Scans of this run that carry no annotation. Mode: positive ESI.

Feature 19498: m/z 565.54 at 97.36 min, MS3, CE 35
352.7181 4
313.4072 29
299.0535 68
281.1216 81
271.1462 14
263.6827 46
263.0382 43
253.2738 100
245.3212 39
210.7922 14
207.2462 20

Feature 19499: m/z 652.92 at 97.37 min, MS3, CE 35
581.3934 100
390.8803 38
353.0906 63
283.3108 68

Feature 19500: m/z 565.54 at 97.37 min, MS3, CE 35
503.1030 100
281.2056 92
263.3972 66
253.1619 50
245.3909 62
235.5000 100
217.3352 77
179.0452 47

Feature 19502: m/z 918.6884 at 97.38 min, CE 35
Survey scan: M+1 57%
900.5910 100
882.5086 2
873.4576 2
856.0811 3
850.9922 2
846.8937 1
828.0981 2
818.8460 5
755.7808 3
738.4205 2
730.5641 1
700.2678 2
695.6730 2
691.6790 2
639.5176 1
624.4238 2
606.0584 5
594.6050 11
576.5307 44
569.0087 3
567.5984 1
559.2182 1
558.4683 1
515.8234 2
419.5131 1

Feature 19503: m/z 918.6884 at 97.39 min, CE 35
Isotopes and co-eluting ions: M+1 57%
901.5919 100
900.4810 44
887.6999 4
875.7527 7
864.3289 7
804.6553 7
790.4953 10
780.0474 6
756.9650 4
738.6426 9
684.6889 22
648.7435 7
619.6109 15
606.9928 4
595.2528 4
594.1074 27
577.5984 28
576.6097 57
569.7763 16
564.5181 2
559.6912 5
558.2486 5
553.4667 8
551.7569 8
440.3615 6

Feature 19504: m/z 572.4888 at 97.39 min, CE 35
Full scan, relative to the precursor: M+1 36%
440.3883 20
439.3881 100
412.4649 2
411.3633 13
384.3565 5
383.3394 30
356.3336 1
355.2804 9
328.3700 8
327.2775 62
300.3543 2
299.3087 19

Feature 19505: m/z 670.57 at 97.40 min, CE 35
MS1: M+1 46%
653.7045 2
653.0198 52
652.3530 6
651.6236 4
565.5630 100
549.6221 1
543.4631 2
537.4970 21
465.4536 2
425.3900 24
397.4786 30
383.4017 11
355.3698 24

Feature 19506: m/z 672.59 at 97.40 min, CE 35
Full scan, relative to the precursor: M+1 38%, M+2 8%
655.1436 100
653.9594 33
637.2639 11
626.7784 3
600.4265 3
584.6907 4
567.5673 24
566.4135 23
555.6978 3
538.8797 8
538.1654 8
525.1553 4
503.4100 4
497.5760 2
488.2212 3
478.4468 2
474.4716 2
473.3415 2
453.4194 2
441.2130 2
437.4371 2
427.3347 2
426.5030 6
425.3901 2
421.5161 4
420.0553 2
399.2250 6
398.4058 5
397.3293 11
384.3257 3
382.8565 3
371.2062 2
356.4327 7
355.3908 5
265.1417 2
225.1547 2

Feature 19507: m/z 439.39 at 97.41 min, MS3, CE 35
239.2356 19
229.2908 20
220.9075 10
211.1526 100
155.0316 69
151.2294 5
136.9942 7

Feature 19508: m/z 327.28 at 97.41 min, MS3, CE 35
228.9227 4
215.5760 3
183.0595 16
155.0371 100
137.0740 4
98.8718 14
94.9940 5

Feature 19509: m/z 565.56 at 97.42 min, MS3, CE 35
298.9705 38
281.4166 27
270.9618 18
263.3045 22
253.2203 100
245.3032 54
235.3017 11
225.3507 3
217.4181 12
211.2045 16
207.1664 3
196.8880 6
189.2747 10
179.1924 5
174.8935 10
168.9527 22
163.0927 5

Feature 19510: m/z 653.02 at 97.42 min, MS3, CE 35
541.3332 26
533.4899 38
229.3973 100

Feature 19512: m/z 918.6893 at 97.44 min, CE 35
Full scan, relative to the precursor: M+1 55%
900.5863 100
874.8279 1
791.4912 2
746.5850 2
738.5893 4
714.2296 2
707.4868 2
623.5176 2
606.7442 3
605.5594 6
594.3178 4
586.1498 3
576.6930 48
568.2696 3
558.5570 4
551.6673 11

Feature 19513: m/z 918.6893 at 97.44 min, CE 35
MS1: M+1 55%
901.7184 43
900.6959 100
883.4023 17
875.4456 7
874.2836 3
873.0097 3
847.7894 2
802.4168 4
786.1011 6
757.5786 2
756.2706 5
701.5851 3
693.6758 5
667.9516 7
653.7941 2
651.5972 3
641.2760 6
638.4882 4
593.9133 7
579.6888 3
577.5129 37
576.3958 47
569.1923 2
552.6987 2
551.5923 5
547.9646 4
453.4221 3
353.0567 5

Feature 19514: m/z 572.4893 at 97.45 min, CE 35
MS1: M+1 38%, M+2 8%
467.4312 2
440.4360 25
439.4326 100
412.4743 4
411.4002 14
384.3911 6
383.3567 32
356.3470 3
355.3062 9
328.2700 10
327.2917 66
300.3135 3
299.2287 19

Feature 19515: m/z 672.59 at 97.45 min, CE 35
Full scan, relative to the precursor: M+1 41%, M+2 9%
655.3051 100
654.3834 75
637.5181 20
623.5638 5
611.5825 3
597.2289 2
584.5655 5
569.6478 3
567.5794 30
566.5143 31
565.2598 4
556.7147 4
551.4045 6
549.4089 4
546.4300 2
545.5130 3
541.8055 3
539.4891 7
538.7007 22
532.4470 4
520.9041 2
474.5249 2
463.1286 9
426.6826 6
424.2766 2
419.3343 4
399.4567 12
397.3220 11
384.3706 3
383.2574 9
378.3687 3
373.2653 2
357.2141 6
356.1863 16
354.6919 3
343.2817 6

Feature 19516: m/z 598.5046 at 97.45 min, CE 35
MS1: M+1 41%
581.3599 28
580.3730 2
563.7745 1
562.2949 1
540.8391 1
538.3950 1
523.4039 1
479.5793 1
465.5132 100
437.3914 70
411.4115 11
409.4319 27
383.3854 8
381.3142 14
355.3791 12
327.3625 26
299.2635 73
261.9070 2

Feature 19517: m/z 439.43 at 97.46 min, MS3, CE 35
408.9728 8
285.3998 3
238.9846 11
211.0789 99
193.2381 8
183.0353 25
154.9324 100
151.1643 3
137.0593 11

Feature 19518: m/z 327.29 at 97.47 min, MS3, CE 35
156.8770 1
155.0100 100
137.1379 9
126.9989 1
98.8785 24
94.9433 8

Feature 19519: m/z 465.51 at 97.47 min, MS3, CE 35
391.3073 27
321.0253 9
265.3421 100
257.1235 20
247.3510 32
239.1596 8
236.9277 11
219.4498 5
209.1245 14
205.1627 12
201.2202 60
177.5404 6
163.3761 5
155.0060 10
149.2126 8
134.8097 16

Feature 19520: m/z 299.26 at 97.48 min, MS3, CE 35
183.1143 11
126.8866 100
109.0276 18
98.8900 16
98.2059 3

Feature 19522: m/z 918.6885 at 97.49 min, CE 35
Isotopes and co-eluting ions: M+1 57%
901.8042 5
900.5887 100
868.6262 5
846.7271 2
818.0768 1
804.6862 1
710.7830 3
594.6047 2
593.9861 19
578.3603 2
577.1043 2
576.4660 36
570.4060 4
569.1088 5
558.6423 13
551.4648 1
534.0291 4
478.4850 3
474.4899 2
447.2938 2
437.2126 2

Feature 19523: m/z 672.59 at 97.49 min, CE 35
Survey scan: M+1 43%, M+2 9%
655.7993 4
655.1126 100
654.4410 23
653.7722 42
637.2031 11
636.1722 5
623.5261 5
601.3412 3
584.6613 5
567.6276 35
566.7645 45
565.7535 10
545.5562 6
539.6021 9
538.4720 7
537.5042 6
535.5323 4
522.3450 3
521.1924 3
455.3525 4
427.5098 6
426.4435 7
425.7698 10
420.3710 4
419.2957 11
411.8535 7
398.6648 13
397.4466 10
392.3809 3
384.3392 5
359.0212 3
357.2206 3
355.3353 6
353.4143 5
327.2689 4
267.2480 3

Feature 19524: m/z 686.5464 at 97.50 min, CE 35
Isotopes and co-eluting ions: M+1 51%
668.6337 2
667.6046 2
655.2512 10
637.6026 60
598.8823 3
597.7426 2
567.5977 15
566.6015 100
565.4933 13
549.6124 60
544.7543 3
539.4610 2
538.4055 20
532.3331 2
521.4803 22
520.7036 2
513.3536 2
491.2212 3
485.5762 3
467.5056 3
455.3810 3
448.8892 4
444.4896 3
439.4091 5
426.5134 23
424.3333 4
412.4895 6
411.4257 15
409.4270 31
403.4419 5
398.4871 23
397.3987 14
383.4520 58
380.8312 8
356.4187 15
355.4048 95

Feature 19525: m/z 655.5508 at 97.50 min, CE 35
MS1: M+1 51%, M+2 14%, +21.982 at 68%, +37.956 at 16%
638.2684 4
637.5545 100
636.9003 21
613.5997 12
606.4529 5
601.6198 8
583.0673 8
578.4276 10
547.6999 9
544.2997 9
539.7274 17
537.8439 10
524.2025 19
522.7425 9
521.6497 7
507.5684 8
496.7855 9
493.6002 5
477.8039 9
475.5273 11
469.6568 10
439.6999 23
432.6794 9
427.1021 7
421.6671 4
417.4137 21
390.0527 4
388.0088 4
385.3144 8
383.2363 15
371.3514 7
370.0576 6
355.3340 16
308.0492 4
285.6928 20
217.2721 20

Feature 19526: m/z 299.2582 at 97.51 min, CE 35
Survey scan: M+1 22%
299.2563 6
281.1859 100
263.3069 2
126.8371 3
98.9333 3

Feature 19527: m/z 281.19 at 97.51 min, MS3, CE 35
263.1620 100
253.0984 1
245.2467 23
235.3392 1
225.0285 4
212.5358 4
211.2874 2
198.8700 18
185.1230 7
180.9865 2
178.7285 7
165.1230 5
155.0480 7
151.1788 4
148.9672 2
140.4203 4
139.0499 3
137.1987 7
135.2783 2
124.8804 2
121.1348 2
110.8183 2

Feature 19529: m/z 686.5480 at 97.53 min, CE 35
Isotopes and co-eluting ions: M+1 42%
667.7335 12
655.0581 12
654.0406 6
637.4362 63
631.3149 6
598.5544 4
597.5018 6
585.5186 3
567.5891 21
566.4504 100
550.9641 3
549.6223 82
545.3792 3
539.4911 3
538.5303 12
521.5349 12
506.3797 3
493.4343 2
472.4363 3
439.3162 5
437.2831 3
431.3558 4
427.5126 2
426.3701 20
425.2940 11
412.3890 3
411.3253 9
409.3855 42
397.3729 12
384.3896 16
383.3620 70
381.2328 27
357.3158 3
355.3654 97
270.8796 3
259.1864 5

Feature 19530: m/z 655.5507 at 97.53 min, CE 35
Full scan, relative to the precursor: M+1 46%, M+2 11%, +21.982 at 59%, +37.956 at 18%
638.5428 8
637.5897 100
636.4766 37
620.4121 6
619.5221 10
600.9354 11
599.2249 14
595.4029 42
580.6201 11
579.5776 6
553.3477 4
537.2142 14
525.3333 10
522.3802 7
495.5665 6
490.3213 28
489.2916 20
464.4080 8
432.4113 10
419.4966 12
417.0032 5
412.3635 5
405.1186 5
403.1898 9
397.3031 7
388.3137 6
379.4224 7
373.0407 5
370.4249 8
359.0317 8
357.0458 9
342.3668 6
323.7497 16
283.3243 8
275.0641 9
252.1955 6

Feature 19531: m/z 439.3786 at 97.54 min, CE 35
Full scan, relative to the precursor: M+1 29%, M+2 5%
423.6947 2
421.3772 58
420.3180 28
417.2468 6
407.0883 2
403.2317 2
398.2744 1
384.0002 2
383.2009 51
375.0741 4
368.3815 2
355.2394 4
323.1811 2
309.3055 3
296.8593 3
284.2370 5
240.0600 2
239.0028 22
229.2839 6
211.0603 100
193.1187 9
182.8884 5
168.7953 2
165.0434 3
155.0207 86
149.1955 2
136.9653 8
135.1159 5
127.0396 9

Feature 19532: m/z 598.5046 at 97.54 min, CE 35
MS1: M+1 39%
581.4653 26
566.9592 2
470.0979 2
465.4403 100
437.3970 70
415.9623 1
411.3927 16
409.4548 27
381.3622 24
355.3530 12
353.3527 7
327.2541 24
299.2105 71
219.1696 1

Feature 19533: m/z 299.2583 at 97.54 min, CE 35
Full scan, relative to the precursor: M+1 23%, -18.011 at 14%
281.1333 100
263.2104 4
154.9701 1
126.9364 6

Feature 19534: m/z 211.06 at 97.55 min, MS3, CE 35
122.9231 100

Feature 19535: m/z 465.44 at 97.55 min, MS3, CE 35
339.2135 28
321.6464 20
265.5484 48
264.8883 36
263.1846 6
201.2834 75
163.1159 100
149.2126 13

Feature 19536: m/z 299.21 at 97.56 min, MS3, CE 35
256.2930 17
126.9247 100
98.9275 28

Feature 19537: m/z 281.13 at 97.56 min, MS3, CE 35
263.3450 100
252.8422 3
251.4694 3
245.1752 8
225.3842 2
213.3349 4
207.2954 6
197.1881 4
183.0513 1
167.1852 8
161.0824 5
155.3475 5
154.6671 10
151.0437 6
111.1383 8
98.1982 4

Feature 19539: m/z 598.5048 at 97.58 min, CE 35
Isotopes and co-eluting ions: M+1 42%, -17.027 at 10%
581.5547 27
493.3929 1
465.4233 100
437.4612 70
411.3826 12
409.3112 22
384.3675 2
383.3223 9
381.4358 20
355.2675 15
353.3893 5
327.3247 28
299.2305 62

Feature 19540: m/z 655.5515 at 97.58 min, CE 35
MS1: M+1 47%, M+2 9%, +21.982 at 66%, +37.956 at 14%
638.4476 87
637.6525 26
636.8307 100
620.8178 14
619.3246 12
613.5280 27
601.6928 42
600.5773 10
596.5753 31
595.5005 10
573.5057 38
554.7003 16
551.1841 23
536.7576 8
513.8990 12
489.3384 82
461.5370 26
454.9857 16
437.1395 10
419.6515 8
411.3670 44
403.3807 13
402.3053 21
393.4338 52
390.2693 22
389.3795 38
384.4013 19
383.1465 44
352.4247 16
337.2157 24
327.4058 9
325.2457 7
299.2888 95
229.9859 11
222.2045 30
192.9742 22

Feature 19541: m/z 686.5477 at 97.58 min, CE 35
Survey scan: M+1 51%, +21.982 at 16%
669.6024 3
655.2122 7
637.7150 40
637.1105 33
636.2482 4
597.4698 5
588.9901 5
587.3818 3
567.5087 22
566.3532 78
556.8760 3
549.5355 83
538.2904 30
521.7206 20
465.5346 7
457.5130 3
437.4013 3
429.5074 3
427.3467 5
426.3622 8
425.3931 11
414.2648 4
411.4319 20
409.3585 45
404.4019 4
399.4787 10
398.3840 11
397.3016 16
384.4199 12
383.3735 66
381.3224 27
355.4348 100
326.3705 6
285.2725 2
260.0557 3
253.2126 3

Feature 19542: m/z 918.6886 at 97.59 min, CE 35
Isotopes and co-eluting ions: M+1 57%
903.0394 100
885.5906 72
884.6348 11
862.6140 16
805.3336 31
708.7825 87
699.5403 26
683.5763 26
578.4825 51
577.8420 20
576.4254 38
434.4308 34
417.6655 27

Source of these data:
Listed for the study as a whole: food metagenome, blank sample
Instrument: LTQ-FT (Thermo Fisher Scientific)
This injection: organism: food metagenome; food: Cheese (Parmesan)
Study: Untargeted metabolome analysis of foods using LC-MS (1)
